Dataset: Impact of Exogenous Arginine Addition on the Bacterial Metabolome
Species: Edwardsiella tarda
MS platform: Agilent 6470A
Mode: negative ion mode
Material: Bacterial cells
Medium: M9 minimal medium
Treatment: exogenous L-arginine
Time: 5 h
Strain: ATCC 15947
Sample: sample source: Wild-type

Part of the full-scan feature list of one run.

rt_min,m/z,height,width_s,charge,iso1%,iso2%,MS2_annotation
8.50,424.247,2.2e9,5,1,20,3,
8.50,227.201,5.8e7,5,1,15,1,
8.50,106.062,2.5e7,5,-,-,-,
8.50,524.171,2.2e7,4,1,33,9,
8.50,112.565,1.1e7,2,-,-,-,
8.50,106.064,1.0e7,5,-,-,-,
8.50,450.293,5.5e6,2,-,-,-,
8.50,106.312,4.6e6,5,-,-,-,
8.50,196.037,5.0e6,5,-,-,-,
8.50,482.251,4.8e6,4,1,22,-,
8.50,1300.771,4.5e6,4,1,55,27,
8.51,875.518,6.3e7,4,1,49,14,
8.51,897.500,7.9e6,5,1,45,15,
8.52,550.187,1.1e7,4,1,38,11,
8.52,438.262,4.7e6,5,1,23,-,
8.52,447.417,4.5e6,2,-,-,-,
8.52,450.262,1.5e9,5,1,24,4,
8.52,253.217,1.0e8,5,1,17,2,
8.52,901.533,2.6e7,3,1,50,16,
8.52,112.566,1.7e7,4,-,-,-,
8.52,132.922,1.1e7,4,-,-,-,
8.52,112.568,6.6e6,4,-,-,-,
8.53,455.241,1.5e8,5,1,23,4,
8.53,508.267,5.6e6,5,1,24,-,
8.53,923.515,4.8e6,3,1,46,14,
8.56,518.249,5.5e7,4,1,24,4,
8.56,612.315,2.4e7,6,1,29,6,
8.56,586.237,7.9e6,5,1,28,7,
8.56,654.225,4.1e6,4,1,25,-,
8.59,309.174,7.6e6,6,1,16,-,C14H29O5S-
8.62,112.984,5.0e7,9,1,2,1,
8.62,248.960,1.3e7,8,1,5,-,
8.62,174.955,1.1e7,8,1,3,-,
8.62,316.947,9.5e6,8,1,7,-,
8.62,180.972,7.5e6,8,1,4,-,
8.62,384.935,5.2e6,9,1,7,-,
8.67,381.205,3.4e7,5,1,21,3,C17H34O7P-
8.67,311.168,1.1e7,10,1,18,3,C17H27O3S-
8.67,452.241,6.3e6,6,1,21,-,
8.68,100.932,1.4e7,24,-,-,-,
